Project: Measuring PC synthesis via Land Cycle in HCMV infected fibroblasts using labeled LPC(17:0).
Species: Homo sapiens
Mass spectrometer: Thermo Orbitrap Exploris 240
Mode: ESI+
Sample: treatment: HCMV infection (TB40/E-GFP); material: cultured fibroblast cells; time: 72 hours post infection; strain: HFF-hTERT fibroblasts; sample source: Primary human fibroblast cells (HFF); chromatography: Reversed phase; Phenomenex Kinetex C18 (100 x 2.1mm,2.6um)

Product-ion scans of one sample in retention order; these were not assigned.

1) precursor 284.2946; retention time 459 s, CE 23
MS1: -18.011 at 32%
284.2947 (100)

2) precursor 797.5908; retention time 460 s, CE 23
86.0964 (3), 146.9815 (4), 184.0732 (100), 185.0773 (6), 186.0776 (4), 504.3455 (4), 592.5358 (2), 613.5164 (2), 614.5198 (12), 656.5606 (6), 738.5117 (21), 739.4651 (2), 755.5001 (2), 797.5873 (35)

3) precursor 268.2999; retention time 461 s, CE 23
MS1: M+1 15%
83.0854 (1), 268.2997 (100)

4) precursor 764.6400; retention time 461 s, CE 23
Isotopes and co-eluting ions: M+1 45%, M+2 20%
102.1277 (1), 184.0733 (5), 185.0770 (2), 186.0776 (2), 378.2765 (1), 387.2893 (3), 482.3830 (1), 500.3945 (5), 579.5262 (1), 623.5447 (1), 764.6398 (100)

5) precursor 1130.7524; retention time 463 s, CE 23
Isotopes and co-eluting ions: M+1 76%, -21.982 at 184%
968.7028 (1), 1130.7537 (100)

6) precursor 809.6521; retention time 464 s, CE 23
86.0964 (5), 146.9818 (8), 184.0733 (100), 604.5378 (4), 625.5167 (4), 626.5198 (23), 749.5087 (4), 750.5125 (38), 751.5130 (2)

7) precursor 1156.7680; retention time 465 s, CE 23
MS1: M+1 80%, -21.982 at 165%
994.7167 (1), 1156.7688 (100)

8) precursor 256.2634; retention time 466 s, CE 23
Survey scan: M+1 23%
256.1859 (1), 256.2632 (100)

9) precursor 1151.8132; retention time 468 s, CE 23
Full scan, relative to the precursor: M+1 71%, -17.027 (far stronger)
170.1396 (19), 184.0735 (100), 232.9414 (19), 384.3684 (20), 724.5286 (30), 746.5083 (29), 808.5839 (26)

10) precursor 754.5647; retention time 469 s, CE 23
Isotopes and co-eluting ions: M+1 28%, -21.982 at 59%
363.2896 (52), 364.2604 (13), 364.2923 (100), 365.2629 (18), 365.2945 (51), 389.3050 (37), 390.2757 (21), 390.3071 (77), 391.2782 (29), 391.3105 (49), 392.2848 (16), 571.4681 (28), 613.5560 (76), 695.4536 (37)

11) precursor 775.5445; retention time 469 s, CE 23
184.0731 (100), 185.0768 (11), 732.5023 (2)

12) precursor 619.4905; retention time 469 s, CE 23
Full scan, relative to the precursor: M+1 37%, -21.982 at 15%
619.4904 (100)

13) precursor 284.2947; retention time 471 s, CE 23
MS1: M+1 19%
284.2946 (100)

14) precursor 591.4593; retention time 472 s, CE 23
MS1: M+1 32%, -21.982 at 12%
591.4587 (100)

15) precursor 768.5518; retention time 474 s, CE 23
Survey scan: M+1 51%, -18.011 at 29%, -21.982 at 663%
86.0964 (3), 120.9660 (8), 146.9819 (2), 164.0083 (58), 184.0733 (39), 563.5398 (4), 585.5269 (3), 605.5503 (17), 627.5322 (55), 645.5421 (3), 709.5140 (42), 725.5089 (59), 726.5151 (2), 768.5463 (100)

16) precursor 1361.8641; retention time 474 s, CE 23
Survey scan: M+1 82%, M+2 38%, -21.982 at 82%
1361.8634 (100)

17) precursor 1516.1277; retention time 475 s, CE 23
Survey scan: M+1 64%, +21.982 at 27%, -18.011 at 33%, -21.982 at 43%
164.0082 (7), 184.0732 (7), 341.3049 (7), 605.5498 (97), 606.5529 (8), 628.5352 (2), 629.5498 (100), 630.5538 (7), 725.5085 (4), 726.5095 (4), 746.5738 (2), 768.5501 (21), 769.5537 (29), 770.5569 (15)

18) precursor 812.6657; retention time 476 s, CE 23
184.0732 (100), 185.0769 (3)

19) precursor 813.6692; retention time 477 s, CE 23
184.0732 (100), 185.0770 (13), 186.0778 (1)

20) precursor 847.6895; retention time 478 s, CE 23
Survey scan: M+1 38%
100.0633 (4), 102.1279 (9), 184.0733 (100), 337.7718 (4), 381.8890 (4), 417.6564 (4), 582.3454 (5), 605.5499 (53), 660.5962 (5), 662.6091 (11), 706.5846 (16), 789.5380 (6), 790.5341 (12)

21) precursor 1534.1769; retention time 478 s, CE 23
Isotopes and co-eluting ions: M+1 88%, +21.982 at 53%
164.0081 (1), 184.0733 (100), 185.0765 (1), 605.5508 (3), 746.6066 (7), 768.5519 (4), 769.5555 (1), 788.6159 (97), 789.6198 (7), 790.5319 (2), 810.5989 (2)

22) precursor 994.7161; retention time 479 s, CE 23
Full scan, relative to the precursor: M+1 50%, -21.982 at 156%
994.7155 (100)

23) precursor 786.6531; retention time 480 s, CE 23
184.0731 (100), 185.0767 (2)

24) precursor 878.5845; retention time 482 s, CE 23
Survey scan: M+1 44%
146.9816 (2), 605.5492 (1), 627.5313 (8), 751.5240 (27), 752.5254 (1), 810.5977 (100), 811.6014 (5)

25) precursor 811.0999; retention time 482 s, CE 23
86.0964 (8), 146.9817 (18), 184.0732 (100), 605.5496 (9), 606.5533 (2), 627.5313 (39), 628.5356 (11), 751.5241 (60), 752.5281 (29), 793.6534 (1)

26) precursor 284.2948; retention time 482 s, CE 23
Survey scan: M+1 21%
284.2946 (100)

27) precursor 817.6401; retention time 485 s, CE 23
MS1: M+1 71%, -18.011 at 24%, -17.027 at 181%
86.0965 (5), 164.0083 (13), 184.0733 (73), 185.0766 (14), 186.0777 (17), 187.0813 (3), 613.5525 (3), 633.5804 (100), 634.5862 (6), 635.5358 (10), 655.5635 (4), 677.5470 (31), 759.5294 (57), 775.5245 (26)

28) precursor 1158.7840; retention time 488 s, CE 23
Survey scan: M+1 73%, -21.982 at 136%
1158.7843 (100)

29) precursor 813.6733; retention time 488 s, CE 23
184.0731 (100), 185.0768 (6), 207.9981 (2)

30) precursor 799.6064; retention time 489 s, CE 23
184.0732 (100), 658.5842 (6), 781.6587 (1)

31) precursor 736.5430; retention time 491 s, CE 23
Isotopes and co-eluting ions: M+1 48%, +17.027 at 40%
81.0251 (1), 184.0733 (14), 185.0771 (4), 186.0785 (2), 495.2667 (2), 551.3275 (16), 607.3906 (69), 608.3964 (3), 663.4532 (100), 664.4561 (5), 736.5438 (11)

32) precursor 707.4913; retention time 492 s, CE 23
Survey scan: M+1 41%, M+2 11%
96.0785 (4), 134.9159 (5), 184.0733 (100), 185.0770 (8), 217.1433 (4), 299.8567 (4), 379.3340 (4), 386.7879 (5), 545.4366 (5), 551.3264 (11), 566.5577 (18), 607.3919 (44), 663.4529 (63), 707.4918 (22)

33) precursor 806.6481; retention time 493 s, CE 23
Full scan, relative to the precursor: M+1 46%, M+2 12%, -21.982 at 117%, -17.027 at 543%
184.0732 (1), 806.6475 (100)

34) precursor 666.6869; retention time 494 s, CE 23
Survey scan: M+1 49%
102.1276 (13), 281.2953 (5), 299.3061 (6), 309.3261 (6), 327.3363 (6), 497.2721 (13), 498.2754 (14), 552.3310 (8), 553.3349 (39), 554.3378 (61), 565.5663 (56), 609.3972 (29), 610.4002 (100), 611.4041 (6)

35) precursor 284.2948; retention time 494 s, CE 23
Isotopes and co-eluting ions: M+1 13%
284.2946 (100)

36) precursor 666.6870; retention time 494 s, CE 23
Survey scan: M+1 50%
102.1276 (25), 281.2947 (9), 282.2984 (5), 299.3055 (9), 309.3267 (8), 310.3299 (6), 327.3373 (7), 328.3401 (5), 554.3392 (15), 555.3410 (23), 565.5668 (22), 566.5696 (100), 610.3993 (15), 611.4031 (42)

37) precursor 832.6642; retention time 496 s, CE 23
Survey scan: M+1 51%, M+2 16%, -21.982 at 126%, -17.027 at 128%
832.6625 (100)

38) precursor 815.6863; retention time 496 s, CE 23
184.0731 (100), 185.0768 (16), 186.0776 (3)

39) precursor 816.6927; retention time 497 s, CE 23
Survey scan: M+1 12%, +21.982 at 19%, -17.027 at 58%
184.0732 (100), 185.0769 (28), 186.0776 (14), 187.0810 (1), 631.5645 (6)

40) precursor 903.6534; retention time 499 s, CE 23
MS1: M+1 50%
652.5995 (7), 776.5924 (49), 777.6016 (3), 835.6662 (100), 836.6767 (6), 903.6585 (4)

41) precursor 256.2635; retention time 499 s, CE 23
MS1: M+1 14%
256.1861 (1), 256.2633 (100)

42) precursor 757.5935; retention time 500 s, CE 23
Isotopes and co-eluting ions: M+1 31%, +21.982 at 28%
184.0733 (93), 281.0513 (28), 299.0616 (60), 355.0700 (25), 364.2608 (26), 365.3049 (32), 366.3083 (44), 367.3206 (58), 368.3239 (57), 393.3361 (75), 394.3397 (100), 415.0370 (28), 429.0882 (38), 503.1073 (42)

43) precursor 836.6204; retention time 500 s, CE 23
146.9817 (2), 184.0733 (3), 264.2686 (1), 651.5328 (2), 652.5999 (8), 653.5461 (2), 653.6037 (26), 776.5923 (15), 777.5972 (100), 778.6039 (2)

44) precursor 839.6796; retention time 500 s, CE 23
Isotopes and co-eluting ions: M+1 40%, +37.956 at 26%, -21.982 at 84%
104.1069 (1), 184.0732 (100), 185.0768 (2), 207.9982 (3), 210.0700 (2), 525.3340 (1), 654.5520 (2), 656.6155 (3), 780.6074 (5), 821.6707 (75), 822.6744 (4), 835.6573 (1), 839.6723 (7)

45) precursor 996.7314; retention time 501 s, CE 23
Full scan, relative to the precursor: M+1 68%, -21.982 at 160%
996.7318 (100)

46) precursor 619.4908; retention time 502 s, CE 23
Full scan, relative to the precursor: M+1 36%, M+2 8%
619.4899 (100)

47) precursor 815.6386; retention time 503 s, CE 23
184.0731 (100), 185.0769 (19), 186.0776 (6), 797.6797 (1), 815.6335 (3)

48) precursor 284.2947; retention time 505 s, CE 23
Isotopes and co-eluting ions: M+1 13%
284.2947 (100)

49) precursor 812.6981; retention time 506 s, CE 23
184.0731 (100), 207.9981 (9), 605.5495 (2), 627.5333 (2), 632.6334 (9), 650.6444 (4), 671.5972 (5), 753.6026 (2)

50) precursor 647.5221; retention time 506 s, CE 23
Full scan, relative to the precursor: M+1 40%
647.5215 (100)

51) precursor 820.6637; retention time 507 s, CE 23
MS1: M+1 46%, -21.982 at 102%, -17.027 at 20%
184.0730 (3), 635.5860 (1), 761.5446 (3), 820.6637 (100)

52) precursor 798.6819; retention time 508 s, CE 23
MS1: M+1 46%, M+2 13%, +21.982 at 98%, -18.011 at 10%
184.0733 (100), 185.0769 (1), 207.9984 (1), 250.2531 (3), 264.2686 (9), 588.6064 (1), 600.6080 (4), 602.6226 (1), 618.6177 (11), 657.5798 (7), 739.5493 (1), 780.6704 (8)

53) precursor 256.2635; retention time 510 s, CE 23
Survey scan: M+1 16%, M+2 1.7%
256.2633 (100)

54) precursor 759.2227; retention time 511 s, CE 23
184.0732 (100), 281.0508 (13), 299.0616 (33), 300.0620 (17), 355.0700 (10), 356.0703 (9), 359.0280 (11), 360.0281 (7), 415.0365 (10), 416.0374 (12), 429.0883 (15), 430.0890 (18), 503.1076 (10), 504.1080 (20)

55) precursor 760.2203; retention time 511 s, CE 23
184.0732 (100), 281.0512 (3), 299.0617 (7), 300.0624 (3), 301.0587 (4), 355.0695 (3), 357.0681 (2), 359.0281 (2), 417.0345 (3), 429.0889 (2), 430.0894 (2), 431.0867 (3), 503.1083 (2), 505.1053 (4)

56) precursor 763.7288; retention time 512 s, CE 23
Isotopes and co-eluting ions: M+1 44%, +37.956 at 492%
102.1277 (33), 184.0734 (100), 185.0771 (21), 186.0779 (9), 301.0584 (7), 302.0616 (6), 380.3533 (13), 431.0845 (5), 432.0883 (6), 577.5223 (6), 578.5222 (44), 579.5276 (5), 640.5995 (7), 663.4540 (6)

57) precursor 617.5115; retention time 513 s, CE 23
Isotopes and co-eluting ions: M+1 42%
617.5109 (100)

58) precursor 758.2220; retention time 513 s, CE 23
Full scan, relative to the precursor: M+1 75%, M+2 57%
149.0449 (11), 167.0554 (10), 184.0733 (85), 221.0847 (12), 225.0428 (9), 239.0950 (18), 281.0510 (30), 299.0617 (100), 341.0176 (10), 355.0699 (43), 359.0286 (39), 415.0367 (42), 429.0887 (62), 503.1073 (54)

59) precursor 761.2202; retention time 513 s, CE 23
184.0732 (100), 185.0771 (4), 299.0621 (1), 301.0587 (1), 506.1072 (1)

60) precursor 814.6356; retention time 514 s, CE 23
184.0732 (100), 185.0769 (8), 629.5486 (2)

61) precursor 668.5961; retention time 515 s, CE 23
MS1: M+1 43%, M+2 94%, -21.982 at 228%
668.5944 (100)

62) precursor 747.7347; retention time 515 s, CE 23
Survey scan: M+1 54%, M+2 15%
80.8729 (1), 184.0732 (100), 185.0768 (11), 261.2575 (1), 385.2751 (3), 409.0301 (1), 505.0214 (1), 606.5508 (8), 609.4939 (1), 617.5107 (2), 628.6022 (2), 701.4659 (1)

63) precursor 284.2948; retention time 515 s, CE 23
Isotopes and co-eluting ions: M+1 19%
284.2947 (100)

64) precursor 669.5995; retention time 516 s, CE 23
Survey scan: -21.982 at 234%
668.5958 (2), 669.5980 (100)

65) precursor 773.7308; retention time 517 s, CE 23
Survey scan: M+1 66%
102.1277 (18), 184.0733 (100), 185.0774 (6), 202.0657 (2), 239.0946 (2), 385.2719 (1), 399.9715 (1), 535.8253 (1), 614.6229 (4), 632.5701 (2), 632.6340 (14)

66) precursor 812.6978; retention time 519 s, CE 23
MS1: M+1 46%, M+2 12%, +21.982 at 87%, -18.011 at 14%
184.0732 (100), 185.0765 (1), 207.9981 (3), 264.2686 (20), 265.2720 (11), 282.2787 (2), 603.6259 (2), 614.6202 (2), 615.6265 (9), 617.6436 (2), 632.6328 (4), 633.6369 (19), 795.6900 (18)

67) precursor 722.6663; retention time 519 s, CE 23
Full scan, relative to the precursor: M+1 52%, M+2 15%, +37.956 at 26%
102.1277 (100), 108.9136 (15), 166.1943 (14), 175.0505 (11), 184.0738 (24), 189.8010 (12), 254.2307 (13), 285.7309 (12), 304.1009 (12), 474.0126 (12), 543.4015 (13), 607.3935 (19), 642.1467 (12), 663.4543 (39)

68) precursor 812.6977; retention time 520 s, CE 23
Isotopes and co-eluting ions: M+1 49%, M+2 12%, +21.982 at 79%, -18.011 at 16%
184.0732 (100), 185.0770 (9), 264.2685 (9), 265.2719 (8), 266.2757 (2), 615.6251 (2), 616.6304 (5), 618.6437 (1), 629.5507 (3), 632.6320 (1), 633.6368 (3), 634.6396 (9), 673.6119 (6), 796.6924 (12)

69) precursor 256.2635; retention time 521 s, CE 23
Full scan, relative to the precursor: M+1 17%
256.2633 (100)

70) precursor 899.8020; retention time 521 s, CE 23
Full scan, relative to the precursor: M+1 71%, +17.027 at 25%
108.0888 (7), 245.8860 (5), 264.2682 (38), 614.6221 (35), 632.6335 (88), 714.6454 (23), 715.6604 (28), 723.3658 (7), 778.5339 (7), 794.6861 (100), 882.6667 (9)

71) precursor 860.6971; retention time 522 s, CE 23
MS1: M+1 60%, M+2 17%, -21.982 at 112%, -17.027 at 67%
773.5098 (1), 860.6932 (100)

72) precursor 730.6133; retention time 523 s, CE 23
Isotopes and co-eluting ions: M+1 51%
77.0430 (4), 121.9421 (5), 140.1155 (5), 149.1327 (4), 184.0732 (100), 212.2337 (5), 243.7338 (5), 339.2887 (21), 349.7079 (5), 424.9023 (4)

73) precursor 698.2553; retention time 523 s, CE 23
102.1277 (100), 167.0553 (11), 216.9833 (10), 221.0846 (49), 225.0433 (33), 239.0946 (74), 248.8892 (11), 262.2531 (15), 295.1034 (92), 299.0617 (35), 355.0691 (12), 369.1222 (75), 499.0147 (10), 573.2737 (10)

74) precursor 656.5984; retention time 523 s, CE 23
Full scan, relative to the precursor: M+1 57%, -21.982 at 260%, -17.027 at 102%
91.9689 (1), 92.1298 (1), 262.2518 (1), 263.2549 (1), 293.0121 (1), 409.3580 (1), 583.4657 (1), 656.5945 (100)

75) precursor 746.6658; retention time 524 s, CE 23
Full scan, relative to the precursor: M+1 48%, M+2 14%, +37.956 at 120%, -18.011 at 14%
78.9403 (1), 102.1278 (3), 184.0733 (100), 304.6684 (1), 359.7828 (1), 605.5496 (15), 681.7656 (1), 715.9955 (1)

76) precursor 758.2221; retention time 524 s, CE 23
184.0732 (100), 221.0840 (5), 239.0952 (6), 281.0508 (13), 299.0616 (41), 339.2893 (12), 355.0703 (18), 359.0284 (14), 367.3205 (21), 392.2927 (6), 395.3519 (22), 415.0369 (13), 429.0886 (22), 503.1069 (22)

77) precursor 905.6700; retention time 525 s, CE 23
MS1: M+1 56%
184.0734 (2), 355.0698 (1), 429.0901 (1), 654.6141 (6), 778.6082 (50), 779.6124 (3), 837.6817 (100), 838.6873 (7)

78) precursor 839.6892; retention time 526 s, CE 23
184.0734 (26), 207.9982 (3), 264.2687 (7), 265.2718 (5), 641.6431 (3), 654.5530 (2), 655.6205 (6), 656.6227 (21), 659.6531 (8), 779.6124 (21), 780.6160 (100), 781.6199 (2), 821.7073 (7), 839.6907 (87)

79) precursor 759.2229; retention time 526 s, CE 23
184.0732 (100), 185.0771 (4), 281.0512 (4), 299.0613 (13), 300.0620 (7), 339.2894 (6), 355.0701 (4), 356.0695 (5), 367.3207 (10), 395.3522 (8), 416.0378 (4), 429.0879 (5), 430.0882 (6), 504.1072 (6)

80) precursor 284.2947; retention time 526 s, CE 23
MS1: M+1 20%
284.2946 (100)

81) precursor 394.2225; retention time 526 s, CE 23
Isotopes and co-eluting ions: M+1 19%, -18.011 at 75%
69.8959 (100), 97.8803 (91), 103.0965 (89), 137.0465 (87), 156.8306 (86), 171.0925 (99), 235.9499 (90)

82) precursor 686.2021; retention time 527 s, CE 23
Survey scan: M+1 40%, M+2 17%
221.0848 (9), 239.0952 (12), 241.0903 (8), 355.0706 (32), 356.0709 (16), 357.0670 (32), 359.0284 (17), 360.0299 (11), 361.0270 (23), 429.0891 (46), 430.0890 (26), 431.0865 (100), 667.6420 (31), 686.2026 (12)

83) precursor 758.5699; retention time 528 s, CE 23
184.0733 (100), 221.0845 (7), 239.0953 (7), 281.0510 (13), 299.0619 (43), 300.0620 (7), 355.0701 (16), 359.0283 (14), 415.0369 (14), 429.0893 (22), 430.0891 (5), 503.1081 (18), 504.1080 (6), 758.5682 (20)

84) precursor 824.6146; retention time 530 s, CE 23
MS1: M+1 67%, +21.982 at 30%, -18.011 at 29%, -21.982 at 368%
102.1278 (6), 120.9663 (9), 164.0083 (59), 184.0733 (87), 303.3761 (3), 521.8110 (2), 591.9808 (2), 661.6129 (17), 683.5939 (47), 684.5968 (6), 765.5854 (11), 781.5712 (52), 824.6083 (100)

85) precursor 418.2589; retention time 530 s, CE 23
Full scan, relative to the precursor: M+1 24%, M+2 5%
195.0618 (100), 211.9881 (98), 299.2533 (97), 353.9464 (90)

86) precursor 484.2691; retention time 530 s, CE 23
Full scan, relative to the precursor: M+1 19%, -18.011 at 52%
89.0597 (12), 106.0834 (7), 129.0731 (7), 202.0654 (15), 275.2839 (7), 291.3423 (7), 399.1776 (15), 442.8451 (8), 467.3574 (12), 484.2750 (100)

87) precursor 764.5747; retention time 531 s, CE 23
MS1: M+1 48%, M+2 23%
85.1012 (4), 102.1277 (100), 184.0736 (6), 185.0769 (3), 465.3559 (3), 467.3788 (3), 491.3716 (3), 500.3961 (4), 551.3262 (3), 579.5258 (7), 590.2648 (3), 607.3890 (15), 622.7219 (2), 663.4528 (23)

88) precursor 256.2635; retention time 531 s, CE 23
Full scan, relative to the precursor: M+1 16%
256.2632 (100)

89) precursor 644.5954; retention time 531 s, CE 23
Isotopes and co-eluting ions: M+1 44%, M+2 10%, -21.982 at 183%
644.5945 (100)

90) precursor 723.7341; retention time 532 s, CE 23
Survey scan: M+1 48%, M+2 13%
112.8933 (42), 133.8927 (39), 289.9139 (42), 361.2758 (57), 397.3142 (39), 468.8591 (46), 483.3548 (48), 569.9847 (46), 604.6003 (71), 625.5150 (100), 664.4552 (68)

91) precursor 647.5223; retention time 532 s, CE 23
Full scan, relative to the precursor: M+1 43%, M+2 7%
264.2685 (4), 647.5211 (100)
